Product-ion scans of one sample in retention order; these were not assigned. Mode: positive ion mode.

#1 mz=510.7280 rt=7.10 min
```
- (105.076 4.3)
- (114.091 4.3)
- (133.096 6.2)
- (149.023 6.0)
- (163.146 3.7)
- (175.143 3.9)
- (203.183 6.3)
- (215.178 6.4)
- (229.053 6.3)
- (261.030 23.7)
- (265.105 7.3)
- (265.117 21.0)
- (271.059 3.6)
- (273.033 4.7)
- (335.035 5.8)
- (345.141 5.4)
- (348.088 3.6)
- (349.181 5.2)
- (404.361 4.9)
- (407.092 24.1)
- (413.127 4.0)
- (469.324 3.9)
- (470.389 4.1)
- (481.088 100.0)
- (482.094 11.3)
- (482.115 4.2)
- (490.229 39.5)
- (490.731 12.6)
```

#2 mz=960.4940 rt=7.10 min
```
- (129.052 12.6)
- (203.183 15.8)
- (423.371 11.5)
- (424.374 26.8)
- (441.366 18.8)
- (442.378 27.4)
- (464.335 22.3)
- (490.229 32.7)
- (569.250 12.5)
- (600.398 25.6)
- (644.285 14.3)
- (650.270 15.9)
- (659.281 21.6)
- (659.765 19.4)
- (718.909 13.1)
- (719.423 19.1)
- (723.811 20.1)
- (732.306 28.9)
- (732.799 23.9)
- (806.956 18.1)
- (887.416 15.5)
- (887.453 61.4)
- (887.487 26.3)
- (887.550 25.4)
- (887.955 52.0)
- (888.446 17.4)
- (888.483 17.6)
- (960.507 100.0)
```

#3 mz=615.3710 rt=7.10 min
```
- (109.099 12.4)
- (159.031 19.3)
- (161.140 13.2)
- (163.148 13.3)
- (177.172 36.6)
- (189.157 16.9)
- (189.171 11.6)
- (213.171 15.5)
- (215.180 42.6)
- (219.180 12.2)
- (227.178 23.4)
- (229.197 28.2)
- (243.209 19.8)
- (245.196 11.5)
- (255.207 18.9)
- (255.219 14.1)
- (269.230 24.4)
- (271.209 11.9)
- (281.230 17.6)
- (283.224 12.3)
- (285.225 13.7)
- (403.334 21.6)
- (421.351 100.0)
- (422.349 28.3)
- (422.368 26.7)
- (435.287 15.3)
- (439.363 15.0)
- (597.375 36.3)
```

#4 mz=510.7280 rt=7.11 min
```
- (147.116 5.7)
- (159.123 8.9)
- (207.070 6.5)
- (215.185 6.0)
- (259.139 3.8)
- (261.029 15.0)
- (261.040 5.6)
- (265.109 22.1)
- (266.108 4.2)
- (285.031 3.7)
- (300.140 3.7)
- (324.284 4.2)
- (407.072 4.9)
- (407.094 22.1)
- (408.092 5.1)
- (421.345 6.2)
- (421.359 5.9)
- (422.352 7.7)
- (439.387 4.9)
- (481.088 100.0)
- (482.087 8.8)
- (482.101 4.0)
- (490.227 26.7)
- (490.244 9.0)
- (490.735 10.5)
- (490.751 7.4)
- (491.239 4.8)
- (492.242 6.7)
```

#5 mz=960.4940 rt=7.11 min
```
- (129.057 29.5)
- (133.111 16.3)
- (423.364 19.5)
- (424.367 23.3)
- (441.369 38.7)
- (442.379 34.9)
- (490.246 17.4)
- (490.755 18.8)
- (644.279 13.9)
- (650.810 20.8)
- (657.178 13.1)
- (659.766 14.4)
- (718.402 12.4)
- (718.915 14.6)
- (723.802 15.3)
- (732.301 18.8)
- (732.810 76.1)
- (733.323 21.3)
- (733.419 13.4)
- (791.943 13.9)
- (793.424 14.6)
- (798.465 12.4)
- (806.922 29.5)
- (814.430 25.0)
- (887.439 84.4)
- (887.963 73.0)
- (888.449 69.5)
- (960.497 100.0)
```

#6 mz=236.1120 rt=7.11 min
```
- (206.098 3.1)
- (207.107 3.2)
- (208.111 14.1)
- (208.121 5.1)
- (209.118 3.1)
- (220.106 5.1)
- (220.121 10.5)
- (220.132 2.2)
- (221.120 100.0)
- (222.128 12.9)
```

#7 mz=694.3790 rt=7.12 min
```
- (176.107 1.5)
- (185.140 1.5)
- (196.143 3.1)
- (198.169 2.2)
- (219.129 1.5)
- (263.149 2.3)
- (263.172 1.7)
- (315.690 3.4)
- (336.199 2.0)
- (355.108 1.8)
- (368.155 1.7)
- (382.278 1.7)
- (383.170 1.7)
- (419.210 2.0)
- (429.215 3.5)
- (433.314 1.4)
- (457.332 1.5)
- (459.208 1.9)
- (522.243 1.6)
- (567.420 1.6)
- (619.809 7.8)
- (653.809 3.7)
- (656.471 1.8)
- (668.202 1.7)
- (668.905 2.6)
- (676.858 2.6)
- (689.918 1.6)
- (694.388 100.0)
```

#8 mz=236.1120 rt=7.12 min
```
- (91.054 2.8)
- (107.096 2.3)
- (142.061 5.2)
- (151.032 2.7)
- (165.073 2.1)
- (206.101 4.1)
- (207.106 6.0)
- (208.114 24.2)
- (209.117 3.3)
- (220.114 14.7)
- (221.120 100.0)
- (222.123 16.4)
- (222.141 2.3)
```

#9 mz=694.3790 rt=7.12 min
```
- (171.105 2.4)
- (199.152 2.2)
- (215.126 2.8)
- (309.276 3.0)
- (327.123 2.6)
- (330.147 3.6)
- (335.184 6.3)
- (340.129 2.8)
- (414.676 2.0)
- (449.112 3.0)
- (451.238 2.4)
- (466.212 3.0)
- (484.750 2.6)
- (485.260 2.4)
- (560.260 2.4)
- (572.286 3.5)
- (574.812 3.1)
- (575.320 2.9)
- (581.810 2.4)
- (588.148 2.1)
- (600.957 2.0)
- (612.876 2.2)
- (613.769 2.9)
- (622.230 3.4)
- (664.843 2.0)
- (667.366 3.6)
- (678.235 2.3)
- (694.388 100.0)
```

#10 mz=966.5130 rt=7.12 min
```
- (159.072 1.2)
- (293.217 1.5)
- (333.100 1.1)
- (385.145 1.5)
- (422.203 2.7)
- (445.329 1.0)
- (507.127 1.8)
- (560.259 1.9)
- (567.381 1.1)
- (587.184 1.2)
- (644.206 1.2)
- (653.405 1.4)
- (681.416 1.4)
- (692.210 1.1)
- (721.153 1.2)
- (724.994 1.6)
- (772.369 1.6)
- (785.253 1.3)
- (787.295 1.3)
- (856.691 1.2)
- (875.107 1.1)
- (904.473 2.7)
- (906.812 2.0)
- (923.845 2.3)
- (949.567 1.4)
- (950.255 1.4)
- (964.338 1.7)
- (966.512 100.0)
```

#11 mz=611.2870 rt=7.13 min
```
- (162.100 52.3)
- (170.115 40.9)
- (207.065 78.4)
- (208.082 39.8)
- (223.074 69.3)
- (265.101 55.7)
- (331.659 34.1)
- (336.672 88.6)
- (343.161 34.1)
- (349.203 31.8)
- (375.661 44.3)
- (403.714 52.3)
- (407.018 55.7)
- (434.720 62.5)
- (456.009 34.1)
- (467.290 74.2)
- (495.336 37.5)
- (496.238 44.3)
- (497.876 35.2)
- (525.300 100.0)
- (553.325 46.6)
- (563.349 56.8)
- (566.392 35.2)
- (569.651 67.0)
- (572.310 60.2)
- (585.375 56.8)
- (593.208 61.3)
- (599.641 36.4)
```

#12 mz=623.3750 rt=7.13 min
```
- (141.023 44.2)
- (149.022 45.9)
- (153.063 54.1)
- (163.121 44.2)
- (182.090 68.8)
- (203.106 68.8)
- (216.137 45.9)
- (252.102 88.5)
- (275.222 45.9)
- (286.246 50.8)
- (325.264 52.4)
- (332.118 65.6)
- (359.123 68.8)
- (372.224 91.8)
- (387.256 62.3)
- (393.083 45.9)
- (393.169 49.2)
- (405.237 47.5)
- (421.126 55.7)
- (441.180 59.0)
- (469.094 52.4)
- (517.278 70.5)
- (524.240 100.0)
- (564.313 65.6)
- (577.183 77.0)
- (580.235 88.5)
- (607.297 63.9)
- (617.993 98.3)
```

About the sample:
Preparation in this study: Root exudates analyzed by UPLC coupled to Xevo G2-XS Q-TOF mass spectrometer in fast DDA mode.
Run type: pooled QC
Study: CoverCrop RootExudates LCMS/MS DDA
Accession: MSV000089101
